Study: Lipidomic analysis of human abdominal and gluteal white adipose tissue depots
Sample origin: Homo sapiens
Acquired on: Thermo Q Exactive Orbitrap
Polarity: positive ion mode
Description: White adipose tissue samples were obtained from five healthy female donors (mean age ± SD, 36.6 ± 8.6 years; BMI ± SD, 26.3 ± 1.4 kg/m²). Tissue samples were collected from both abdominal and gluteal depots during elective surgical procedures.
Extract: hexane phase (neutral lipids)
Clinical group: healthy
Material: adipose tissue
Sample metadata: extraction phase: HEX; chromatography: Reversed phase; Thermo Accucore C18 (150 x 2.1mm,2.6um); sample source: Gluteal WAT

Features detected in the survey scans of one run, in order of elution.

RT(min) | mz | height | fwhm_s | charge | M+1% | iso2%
14.46 | 787.5400 | 2.6e5 | 11 | - | - | -
14.46 | 700.5581 | 1.3e5 | 27 | - | - | -
14.46 | 442.3027 | 1.1e5 | 123 | - | - | -
14.46 | 561.1115 | 8.1e4 | 21 | - | - | -
14.46 | 330.3375 | 7.0e4 | 22 | - | - | -
14.50 | 790.6064 | 1.1e5 | 11 | - | - | -
14.55 | 391.1083 | 7.9e4 | 16 | - | - | -
14.59 | 694.6002 | 3.7e5 | 40 | 1 | 46 | -
14.59 | 699.5556 | 2.5e5 | 35 | - | - | -
14.59 | 349.0610 | 1.2e5 | 99 | - | - | -
14.59 | 424.2037 | 8.1e4 | 24 | - | - | -
14.59 | 279.1808 | 7.7e4 | 24 | - | - | -
14.64 | 441.2988 | 3.7e5 | 139 | - | - | -
14.64 | 720.6156 | 2.6e5 | 32 | 1 | 46 | -
14.64 | 725.5713 | 1.9e5 | 32 | - | - | -
14.64 | 336.1295 | 1.6e5 | 126 | - | - | -
14.68 | 393.2995 | 5.5e5 | 136 | - | - | -
14.68 | 666.6052 | 4.7e5 | 11 | 1 | 43 | -
14.68 | 671.5608 | 3.6e5 | 13 | - | - | -
14.68 | 592.6048 | 2.3e5 | 11 | - | - | -
14.68 | 674.5434 | 9.6e4 | 16 | - | - | -
14.68 | 315.2540 | 8.7e4 | 13 | - | - | -
14.77 | 815.6729 | 2.0e5 | 45 | 1 | 50 | -
14.77 | 659.4838 | 1.3e5 | 128 | 2 | 65 | -
14.77 | 825.6603 | 1.1e5 | 11 | - | - | -
14.77 | 889.6917 | 1.1e5 | 35 | - | - | -
14.77 | 427.8476 | 1.0e5 | 139 | - | - | -
14.81 | 451.2314 | 3.6e5 | 222 | - | - | -
14.81 | 820.7044 | 1.4e5 | 37 | - | - | -
14.81 | 291.1958 | 9.5e4 | 310 | - | - | -
14.81 | 500.3960 | 9.3e4 | 96 | - | - | -
14.81 | 385.1551 | 7.9e4 | 27 | - | - | -
14.81 | 709.8267 | 7.9e4 | 35 | - | - | -
14.86 | 703.5296 | 1.2e6 | 45 | 1 | 46 | 17
14.86 | 677.5137 | 9.5e5 | 16 | 1 | 43 | -
14.86 | 784.6444 | 3.0e5 | 19 | 1 | 52 | -
14.86 | 508.5468 | 2.7e5 | 13 | - | - | -
14.86 | 712.6379 | 1.3e5 | 40 | - | - | -
14.86 | 799.6444 | 1.3e5 | 11 | - | - | -
14.86 | 863.6766 | 1.0e5 | 64 | - | - | -
14.86 | 792.7093 | 9.6e4 | 110 | - | - | -
14.86 | 825.7735 | 8.2e4 | 24 | - | - | -
14.86 | 480.8419 | 8.0e4 | 13 | - | - | -
14.86 | 266.1736 | 8.0e4 | 29 | - | - | -
14.90 | 763.5872 | 2.7e5 | 51 | 1 | 53 | -
14.90 | 884.7363 | 1.1e5 | 43 | - | - | -
14.90 | 612.1842 | 9.4e4 | 53 | - | - | -
14.90 | 385.2110 | 9.0e4 | 40 | - | - | -
14.95 | 640.5894 | 1.3e6 | 16 | 1 | 43 | -
14.95 | 654.6178 | 1.3e6 | 13 | 1 | 44 | -
14.95 | 645.5446 | 1.2e6 | 16 | 1 | 44 | -
14.95 | 834.7203 | 1.0e6 | 43 | 1 | 57 | -
14.95 | 839.6753 | 9.9e5 | 40 | 1 | 61 | -
14.95 | 638.6577 | 7.1e5 | 13 | 1 | 42 | -
14.95 | 744.6150 | 3.4e5 | 16 | 1 | 38 | -
14.95 | 749.5707 | 1.6e5 | 11 | - | - | -
14.95 | 855.6486 | 1.5e5 | 37 | - | - | -
14.95 | 782.6877 | 1.5e5 | 43 | - | - | -
14.95 | 746.6305 | 1.1e5 | 37 | - | - | -
14.95 | 772.6467 | 9.5e4 | 11 | - | - | -
14.99 | 634.6153 | 1.9e5 | 11 | - | - | -
14.99 | 261.1118 | 9.0e4 | 40 | - | - | -
15.04 | 813.6593 | 6.2e5 | 21 | 1 | 57 | -
15.04 | 808.7045 | 6.0e5 | 24 | 1 | 59 | -
15.04 | 881.6639 | 1.2e5 | 35 | - | - | -
15.08 | 619.5290 | 5.4e5 | 13 | - | - | -
15.08 | 811.6685 | 1.6e5 | 32 | - | - | -
15.08 | 328.3582 | 9.0e4 | 19 | - | - | -
15.13 | 865.6912 | 8.8e5 | 45 | 1 | 60 | -
15.13 | 737.6491 | 8.6e5 | 29 | 1 | 27 | -
15.13 | 614.5730 | 2.7e5 | 16 | - | - | -
15.13 | 770.6296 | 2.2e5 | 13 | - | - | -
15.13 | 878.7476 | 1.4e5 | 56 | 1 | 82 | -
15.13 | 571.4618 | 8.4e4 | 43 | - | - | -
15.13 | 284.9109 | 8.2e4 | 53 | - | - | -
15.17 | 860.7359 | 9.1e5 | 51 | 1 | 60 | -
15.17 | 904.7618 | 2.4e5 | 69 | 1 | 71 | -
15.17 | 521.4579 | 9.5e4 | 16 | - | - | -
15.17 | 270.2798 | 8.5e4 | 24 | - | - | -
15.21 | 648.6307 | 5.6e5 | 11 | 1 | 44 | -
15.21 | 425.2160 | 2.1e5 | 375 | - | - | -
15.21 | 272.9452 | 9.2e4 | 19 | - | - | -
15.21 | 307.1909 | 8.7e4 | 16 | - | - | -
15.26 | 755.5607 | 1.5e6 | 27 | 1 | 50 | 19
15.26 | 781.5768 | 8.1e5 | 27 | - | - | -
15.26 | 299.1109 | 2.3e5 | 206 | - | - | -
15.26 | 708.5506 | 9.3e4 | 16 | - | - | -
15.26 | 342.8694 | 8.5e4 | 32 | - | - | -
15.26 | 404.3015 | 8.1e4 | 24 | - | - | -
15.30 | 505.8649 | 2.1e5 | 339 | - | - | -
15.30 | 754.6558 | 1.5e5 | 166 | - | - | -
15.30 | 930.7778 | 1.5e5 | 51 | 1 | 71 | -
15.30 | 651.8683 | 1.4e5 | 326 | - | - | -
15.30 | 615.9590 | 1.1e5 | 27 | - | - | -
15.35 | 642.5330 | 9.7e4 | 21 | - | - | -
15.35 | 702.5389 | 9.2e4 | 11 | - | - | -
15.39 | 917.7229 | 5.6e5 | 56 | - | - | -
15.39 | 778.6569 | 2.3e5 | 85 | 1 | 53 | -
15.39 | 794.6881 | 2.2e5 | 29 | 1 | 61 | -
15.39 | 537.5729 | 2.1e5 | 11 | - | - | -
15.39 | 799.6418 | 1.9e5 | 19 | - | - | -
15.39 | 578.5237 | 9.5e4 | 53 | - | - | -
15.39 | 550.4182 | 9.4e4 | 16 | - | - | -
15.44 | 912.7676 | 5.9e5 | 61 | - | - | -
15.44 | 804.6729 | 1.4e5 | 37 | - | - | -
15.44 | 281.1748 | 1.1e5 | 315 | - | - | -
15.48 | 807.5920 | 5.7e5 | 21 | 1 | 55 | 21
15.48 | 410.8573 | 1.6e5 | 387 | - | - | -
15.48 | 692.8367 | 1.4e5 | 264 | - | - | -
15.48 | 637.9720 | 1.0e5 | 35 | - | - | -
15.48 | 480.8421 | 8.1e4 | 32 | - | - | -
15.53 | 696.6155 | 1.5e6 | 40 | 1 | 49 | -
15.53 | 701.5710 | 1.0e6 | 37 | 1 | 46 | -
15.53 | 670.6008 | 7.4e5 | 21 | 1 | 39 | -
15.53 | 717.5446 | 2.0e5 | 35 | 1 | 47 | -
15.53 | 768.6720 | 1.7e5 | 19 | - | - | -
15.53 | 773.6255 | 1.3e5 | 11 | - | - | -
15.53 | 546.8328 | 1.1e5 | 136 | - | - | -
15.57 | 886.7512 | 9.2e5 | 77 | 1 | 64 | -
15.57 | 891.7073 | 8.7e5 | 56 | 1 | 55 | -
15.57 | 782.5812 | 5.6e5 | 32 | 1 | 37 | -
15.57 | 675.5552 | 4.9e5 | 21 | 1 | 45 | -
15.57 | 907.6809 | 1.3e5 | 48 | - | - | -
15.57 | 490.8708 | 1.1e5 | 40 | - | - | -
15.61 | 335.1261 | 7.6e5 | 136 | - | - | -
15.61 | 648.6311 | 6.4e5 | 13 | 1 | 42 | -
15.61 | 784.6465 | 3.9e5 | 21 | 1 | 45 | -
15.61 | 789.6021 | 3.2e5 | 21 | 1 | 47 | -
15.61 | 583.8807 | 1.9e5 | 473 | - | - | -
15.61 | 641.8397 | 1.2e5 | 315 | - | - | -
15.61 | 827.6757 | 1.1e5 | 24 | - | - | -
15.61 | 822.7195 | 1.1e5 | 40 | - | - | -
15.61 | 372.1671 | 1.0e5 | 102 | - | - | -
15.61 | 719.8556 | 8.9e4 | 35 | - | - | -
15.61 | 514.4107 | 8.7e4 | 16 | - | - | -
15.66 | 301.1418 | 9.4e5 | 136 | - | - | -
15.66 | 622.6152 | 4.7e5 | 11 | 1 | 48 | -
15.66 | 644.5974 | 3.9e5 | 11 | - | - | -
15.66 | 269.2270 | 2.5e5 | 19 | - | - | -
15.66 | 836.6792 | 1.8e5 | 29 | - | - | -
15.66 | 394.3027 | 1.5e5 | 310 | - | - | -
15.66 | 841.6348 | 1.3e5 | 24 | - | - | -
15.66 | 710.5946 | 1.1e5 | 13 | - | - | -
15.66 | 709.8268 | 8.7e4 | 19 | - | - | -
15.66 | 479.2631 | 8.5e4 | 40 | - | - | -
15.66 | 280.2358 | 8.1e4 | 16 | - | - | -
15.75 | 817.6343 | 1.1e6 | 45 | 1 | 56 | -
15.75 | 727.5867 | 1.1e6 | 32 | 1 | 50 | 12
15.75 | 833.6079 | 3.1e5 | 45 | - | - | -
15.75 | 743.5607 | 2.4e5 | 27 | 1 | 48 | -
15.75 | 369.8887 | 1.8e5 | 665 | - | - | -
15.79 | 536.4393 | 1.1e6 | 24 | 1 | 45 | 9
15.79 | 385.1548 | 8.6e4 | 11 | - | - | -
15.84 | 810.6631 | 5.2e5 | 13 | - | - | -
15.84 | 815.6184 | 3.6e5 | 13 | - | - | -
15.84 | 315.2538 | 8.8e4 | 13 | - | - | -
15.88 | 515.8932 | 2.6e5 | 505 | - | - | -
15.88 | 425.1356 | 2.5e5 | 540 | - | - | -
15.88 | 302.1451 | 1.8e5 | 128 | - | - | -
15.88 | 257.1906 | 1.1e5 | 304 | - | - | -
15.93 | 779.6180 | 3.9e5 | 37 | 1 | 51 | -
15.93 | 478.8451 | 1.3e5 | 155 | - | - | -
15.93 | 830.6898 | 1.3e5 | 56 | - | - | -
15.97 | 748.6465 | 1.3e6 | 43 | 1 | 51 | -
15.97 | 753.6024 | 8.0e5 | 37 | 1 | 45 | -
15.97 | 642.6178 | 5.8e5 | 11 | - | - | -
15.97 | 815.6736 | 4.2e5 | 27 | 1 | 55 | -
15.97 | 918.7262 | 3.4e5 | 59 | - | - | -
15.97 | 769.5769 | 1.5e5 | 27 | - | - | -
15.97 | 298.2465 | 9.2e4 | 16 | - | - | -
15.97 | 446.8891 | 8.6e4 | 24 | - | - | -
16.02 | 838.7485 | 1.3e6 | 48 | - | - | -
16.02 | 843.7036 | 9.7e5 | 35 | 1 | 55 | 15
16.02 | 913.7725 | 3.6e5 | 59 | - | - | -
16.02 | 370.2959 | 1.2e5 | 315 | - | - | -
16.02 | 527.4359 | 1.2e5 | 328 | - | - | -
16.06 | 721.6117 | 6.6e5 | 13 | - | - | -
16.06 | 938.7834 | 2.5e5 | 48 | 1 | 54 | -
16.06 | 439.1515 | 1.7e5 | 486 | - | - | -
16.11 | 980.2797 | 1.5e6 | 11 | 1 | 85 | 86
16.11 | 493.4261 | 4.9e5 | 16 | - | - | -
16.11 | 812.7314 | 3.5e5 | 13 | - | - | -
16.11 | 521.4576 | 3.2e5 | 30 | - | - | -
16.11 | 874.7504 | 3.0e5 | 19 | - | - | -
16.11 | 879.7060 | 2.4e5 | 21 | - | - | -
16.11 | 817.6872 | 2.3e5 | 11 | - | - | -
16.11 | 943.7382 | 2.2e5 | 32 | - | - | -
16.11 | 773.5451 | 2.0e5 | 43 | - | - | -
16.11 | 256.9627 | 1.3e5 | 256 | - | - | -
16.15 | 467.4107 | 7.4e5 | 13 | - | - | -
16.15 | 774.6616 | 6.6e5 | 48 | 1 | 56 | -
16.15 | 710.5655 | 3.4e5 | 35 | - | - | -
16.15 | 634.8779 | 2.4e5 | 308 | - | - | -
16.15 | 782.6852 | 2.1e5 | 35 | - | - | -
16.15 | 710.6826 | 1.9e5 | 30 | - | - | -
16.15 | 800.5635 | 1.9e5 | 24 | - | - | -
16.15 | 573.4899 | 1.8e5 | 22 | - | - | -
16.15 | 774.5472 | 1.6e5 | 16 | - | - | -
16.19 | 883.6798 | 6.8e5 | 21 | 1 | 61 | -
16.19 | 439.3795 | 6.2e5 | 21 | 1 | 30 | -
16.19 | 519.4417 | 4.3e5 | 16 | - | - | -
16.19 | 932.7907 | 4.3e5 | 24 | 1 | 59 | -
16.19 | 465.3949 | 3.8e5 | 38 | - | - | -
16.19 | 710.6960 | 2.7e5 | 35 | - | - | -
16.19 | 834.6122 | 1.9e5 | 43 | - | - | -
16.24 | 269.2117 | 5.7e5 | 1121 | - | - | -
16.24 | 810.7191 | 5.3e5 | 43 | 1 | 64 | -
16.24 | 754.6548 | 2.6e5 | 38 | - | - | -
16.24 | 859.6228 | 2.6e5 | 65 | - | - | -
16.24 | 848.7358 | 2.0e5 | 61 | - | - | -
16.24 | 944.7422 | 1.8e5 | 32 | - | - | -
16.28 | 792.7012 | 8.6e5 | 35 | - | - | -
16.28 | 843.6484 | 8.4e5 | 27 | 1 | 60 | -
16.28 | 770.6265 | 6.6e5 | 35 | - | - | -
16.28 | 906.7749 | 5.3e5 | 27 | 1 | 63 | -
16.28 | 736.5773 | 4.7e5 | 29 | - | - | -
16.28 | 777.6017 | 4.3e5 | 13 | - | - | -
16.28 | 935.7112 | 4.3e5 | 16 | 1 | 73 | -
16.28 | 835.6048 | 3.6e5 | 16 | 1 | 62 | -
16.28 | 636.6299 | 3.6e5 | 11 | - | - | -
16.28 | 801.6814 | 3.2e5 | 38 | - | - | -
16.28 | 547.4730 | 2.4e5 | 27 | - | - | -
16.28 | 253.2168 | 1.8e5 | 878 | - | - | -
16.28 | 296.2309 | 1.4e5 | 339 | - | - | -
16.33 | 824.6766 | 7.0e5 | 14 | - | - | -
16.33 | 857.6643 | 3.8e5 | 38 | 1 | 50 | -
16.33 | 762.6046 | 3.2e5 | 32 | - | - | -
16.33 | 331.0029 | 2.5e5 | 350 | - | - | -
16.33 | 529.4628 | 2.2e5 | 11 | - | - | -
16.33 | 724.6105 | 1.6e5 | 13 | - | - | -
16.37 | 746.6305 | 1.0e6 | 13 | 1 | 48 | -
16.37 | 909.6952 | 8.4e5 | 35 | 1 | 68 | -
16.37 | 279.1598 | 8.3e5 | 454 | - | - | -
16.37 | 808.7028 | 3.2e5 | 35 | 1 | 54 | -
16.37 | 491.4108 | 3.2e5 | 22 | - | - | -
16.37 | 826.5801 | 2.4e5 | 24 | - | - | -
16.37 | 271.2274 | 2.2e5 | 726 | - | - | -
16.37 | 411.3475 | 2.2e5 | 30 | - | - | -
16.37 | 908.7886 | 2.1e5 | 70 | - | - | -
16.37 | 799.5616 | 2.0e5 | 22 | - | - | -
16.37 | 618.3502 | 1.8e5 | 372 | - | - | -
16.42 | 806.6874 | 5.8e5 | 38 | 1 | 53 | -
16.42 | 780.6713 | 4.7e5 | 40 | 1 | 49 | -
16.42 | 437.3634 | 3.8e5 | 30 | - | - | -
16.42 | 463.3791 | 3.4e5 | 22 | - | - | -
16.42 | 737.5811 | 2.8e5 | 24 | - | - | -
16.42 | 737.5947 | 2.4e5 | 19 | - | - | -
16.42 | 840.7570 | 2.3e5 | 46 | - | - | -
16.42 | 737.7048 | 1.6e5 | 14 | - | - | -
16.42 | 824.7329 | 1.5e5 | 14 | - | - | -
16.42 | 674.4113 | 1.5e5 | 19 | - | - | -
16.46 | 803.6163 | 6.4e5 | 11 | - | - | -
16.46 | 826.6932 | 4.6e5 | 46 | - | - | -
16.46 | 423.2000 | 3.9e5 | 272 | - | - | -
16.46 | 861.6222 | 3.4e5 | 16 | - | - | -
16.46 | 788.6018 | 3.3e5 | 22 | 1 | 51 | -
16.46 | 788.6167 | 2.5e5 | 16 | - | - | -
16.46 | 788.7383 | 2.4e5 | 16 | - | - | -
16.46 | 881.7608 | 2.4e5 | 59 | - | - | -
16.46 | 805.6311 | 2.1e5 | 35 | - | - | -
16.46 | 293.1965 | 1.5e5 | 49 | - | - | -
16.46 | 269.2482 | 1.1e5 | 356 | - | - | -
16.51 | 857.7134 | 2.0e5 | 57 | - | - | -
16.51 | 280.1631 | 1.6e5 | 356 | - | - | -
16.51 | 853.7673 | 1.6e5 | 16 | - | - | -
16.51 | 918.7380 | 1.5e5 | 27 | - | - | -
16.55 | 762.7345 | 3.9e5 | 30 | 1 | 48 | -
16.55 | 523.4732 | 3.0e5 | 27 | - | - | -
16.55 | 855.7450 | 2.3e5 | 65 | - | - | -
16.55 | 928.7983 | 1.9e5 | 16 | - | - | -
16.55 | 852.5966 | 1.7e5 | 19 | - | - | -
16.55 | 273.2624 | 1.3e5 | 388 | - | - | -
16.60 | 829.7147 | 2.3e5 | 14 | - | - | -
16.60 | 838.6301 | 2.1e5 | 16 | - | - | -
16.60 | 277.2169 | 1.8e5 | 726 | - | - | -
16.60 | 390.3223 | 1.3e5 | 22 | - | - | -
16.64 | 843.7290 | 1.5e6 | 19 | - | - | -
16.64 | 832.7034 | 6.5e5 | 22 | 1 | 46 | -
16.64 | 656.6328 | 6.5e5 | 11 | 1 | 45 | -
16.64 | 850.7498 | 4.9e5 | 46 | - | - | -
16.64 | 814.6139 | 2.5e5 | 14 | - | - | -
16.64 | 887.6389 | 2.3e5 | 19 | - | - | -
16.64 | 931.8171 | 2.3e5 | 16 | - | - | -
16.64 | 328.0821 | 1.9e5 | 337 | - | - | -
16.64 | 422.8829 | 1.6e5 | 350 | - | - | -
16.69 | 817.6339 | 1.3e6 | 14 | 1 | 56 | -
16.69 | 890.7261 | 8.2e5 | 22 | 1 | 60 | -
16.69 | 869.6643 | 7.7e5 | 22 | 1 | 63 | -
16.69 | 876.7658 | 7.2e5 | 65 | 1 | 61 | -
16.69 | 855.7046 | 3.6e5 | 46 | - | - | -
16.69 | 885.6403 | 2.3e5 | 32 | - | - | -
16.69 | 624.8490 | 2.0e5 | 305 | - | - | -
16.69 | 837.6610 | 1.9e5 | 19 | - | - | -
16.73 | 881.7211 | 5.8e5 | 57 | - | - | -
16.73 | 902.7815 | 5.3e5 | 30 | 1 | 70 | -
16.73 | 895.6815 | 3.9e5 | 27 | 1 | 62 | -
16.73 | 907.7374 | 3.8e5 | 30 | 1 | 74 | -
16.73 | 833.6071 | 3.3e5 | 14 | - | - | -
16.73 | 488.8739 | 3.2e5 | 385 | - | - | -
16.73 | 556.8615 | 2.7e5 | 380 | - | - | -
16.73 | 259.1331 | 1.6e5 | 366 | - | - | -
16.73 | 354.8951 | 1.5e5 | 32 | - | - | -
16.73 | 685.4368 | 1.5e5 | 30 | - | - | -
16.78 | 294.9396 | 3.0e5 | 326 | - | - | -
16.78 | 311.9298 | 1.7e5 | 564 | - | - | -
16.78 | 505.8643 | 1.6e5 | 33 | - | - | -
16.78 | 824.7325 | 1.5e5 | 11 | - | - | -
16.78 | 611.1859 | 1.5e5 | 38 | - | - | -
16.78 | 584.4745 | 1.4e5 | 30 | - | - | -
16.82 | 745.5761 | 8.1e5 | 19 | 1 | 45 | -
16.82 | 362.9271 | 7.9e5 | 396 | - | - | -
16.82 | 327.0788 | 7.7e5 | 459 | - | - | -
16.82 | 498.9027 | 5.3e5 | 393 | - | - | -
16.82 | 420.8860 | 4.9e5 | 428 | - | - | -
16.82 | 719.5601 | 3.4e5 | 16 | - | - | -
16.82 | 900.8036 | 2.7e5 | 801 | - | - | -
16.82 | 540.4703 | 2.6e5 | 27 | - | - | -
16.82 | 702.8651 | 1.6e5 | 163 | - | - | -
16.82 | 410.8572 | 1.5e5 | 27 | - | - | -
16.87 | 650.6462 | 6.5e5 | 14 | 1 | 39 | -
16.87 | 797.6082 | 6.4e5 | 30 | 1 | 54 | -
16.87 | 379.9175 | 3.0e5 | 391 | - | - | -
16.87 | 708.5142 | 1.9e5 | 32 | - | - | -
16.87 | 256.9626 | 1.5e5 | 24 | - | - | -
16.87 | 766.6556 | 1.4e5 | 19 | - | - | -
16.87 | 493.1229 | 1.4e5 | 27 | - | - | -
16.87 | 692.8356 | 1.3e5 | 46 | - | - | -
16.91 | 771.5918 | 8.0e5 | 30 | 1 | 50 | -
16.91 | 329.0058 | 7.4e5 | 448 | - | - | -
16.91 | 732.6176 | 5.9e5 | 16 | 1 | 48 | -
16.91 | 737.5762 | 4.9e5 | 11 | - | - | -
16.91 | 672.6283 | 3.6e5 | 11 | - | - | -
16.91 | 270.9783 | 2.0e5 | 385 | - | - | -
16.96 | 1054.2991 | 1.3e6 | 11 | 1 | 99 | 97
16.96 | 327.0088 | 7.3e5 | 398 | - | - | -
16.96 | 945.7528 | 3.3e5 | 62 | 1 | 62 | -
16.96 | 941.8000 | 2.9e5 | 70 | - | - | -
16.96 | 622.6515 | 2.7e5 | 11 | - | - | -
16.96 | 934.8064 | 1.2e5 | 16 | - | - | -
17.00 | 430.9150 | 9.2e5 | 390 | - | - | -
17.00 | 913.7225 | 5.7e5 | 35 | 1 | 67 | -
17.00 | 369.1259 | 5.4e5 | 393 | - | - | -
17.00 | 885.6945 | 5.3e5 | 37 | 1 | 54 | -
17.00 | 352.8983 | 4.1e5 | 388 | - | - | -
17.00 | 566.8903 | 3.6e5 | 358 | - | - | -
17.00 | 921.6969 | 3.5e5 | 30 | 1 | 53 | -
17.00 | 744.6550 | 3.3e5 | 11 | - | - | -
17.00 | 830.6880 | 1.7e5 | 46 | - | - | -
17.05 | 913.6689 | 8.9e5 | 13 | 1 | 55 | 28
17.05 | 916.7420 | 6.8e5 | 35 | 1 | 59 | -
17.05 | 947.8460 | 1.7e5 | 22 | - | - | -
17.09 | 887.6542 | 1.0e6 | 29 | 1 | 57 | -
17.09 | 833.6653 | 8.7e5 | 19 | 1 | 52 | -
17.09 | 823.6235 | 3.6e5 | 24 | 1 | 60 | -
17.09 | 887.7095 | 2.8e5 | 16 | - | - | -
17.09 | 901.8073 | 1.9e5 | 548 | - | - | -
17.14 | 948.7164 | 2.1e5 | 11 | - | - | -
17.14 | 850.6425 | 1.7e5 | 11 | - | - | -
17.18 | 944.8294 | 1.1e6 | 16 | - | - | -
17.18 | 942.7564 | 1.1e6 | 16 | 1 | 65 | -
17.18 | 937.7262 | 1.0e6 | 16 | 1 | 60 | -
17.18 | 844.7070 | 6.6e5 | 11 | 1 | 80 | -
17.18 | 856.7052 | 3.9e5 | 78 | - | - | -
17.18 | 859.6794 | 3.9e5 | 13 | - | - | -
17.18 | 857.7635 | 3.7e5 | 21 | - | - | -
17.18 | 251.2010 | 2.9e5 | 451 | - | - | -
17.18 | 908.7892 | 2.2e5 | 24 | - | - | -
17.23 | 850.7510 | 6.9e5 | 16 | 1 | 61 | -
17.23 | 852.7093 | 3.3e5 | 48 | - | - | -
17.23 | 900.7650 | 2.2e5 | 21 | - | - | -
17.27 | 828.5929 | 7.4e5 | 21 | 1 | 37 | -
17.27 | 548.4767 | 6.0e5 | 26 | - | - | -
17.27 | 795.7240 | 3.8e5 | 19 | - | - | -
17.27 | 905.6079 | 3.7e5 | 26 | - | - | -
17.27 | 396.3678 | 2.3e5 | 174 | - | - | -
17.27 | 314.1475 | 2.2e5 | 369 | - | - | -
17.27 | 453.3263 | 1.7e5 | 513 | - | - | -
17.31 | 911.7122 | 1.4e6 | 21 | 1 | 68 | -
17.31 | 446.2761 | 1.2e6 | 396 | - | - | -
17.31 | 721.6366 | 4.0e5 | 26 | - | - | -
17.31 | 801.5761 | 3.6e5 | 16 | - | - | -
17.31 | 855.6091 | 3.3e5 | 32 | - | - | -
17.31 | 879.5920 | 3.2e5 | 13 | - | - | -
17.31 | 900.7017 | 2.3e5 | 24 | - | - | -
17.31 | 268.2121 | 1.5e5 | 32 | - | - | -
17.36 | 863.6349 | 1.5e6 | 18 | - | - | -
17.36 | 738.7172 | 8.6e5 | 21 | - | - | -
17.36 | 738.7509 | 6.6e5 | 18 | - | - | -
17.36 | 858.7200 | 6.5e5 | 78 | - | - | -
17.36 | 573.4897 | 6.4e5 | 13 | - | - | -
17.36 | 601.5211 | 5.1e5 | 40 | 1 | 38 | -
17.36 | 853.6089 | 4.8e5 | 32 | - | - | -
17.36 | 880.6292 | 4.7e5 | 34 | - | - | -
17.36 | 931.6228 | 3.7e5 | 24 | - | - | -
17.36 | 802.5772 | 3.4e5 | 16 | - | - | -
17.36 | 309.2276 | 3.0e5 | 136 | - | - | -
17.36 | 255.2325 | 1.7e5 | 286 | - | - | -
17.40 | 733.5759 | 1.4e6 | 16 | 1 | 43 | -
17.40 | 547.4737 | 1.3e6 | 24 | - | - | -
17.40 | 782.6890 | 8.5e5 | 13 | 1 | 55 | -
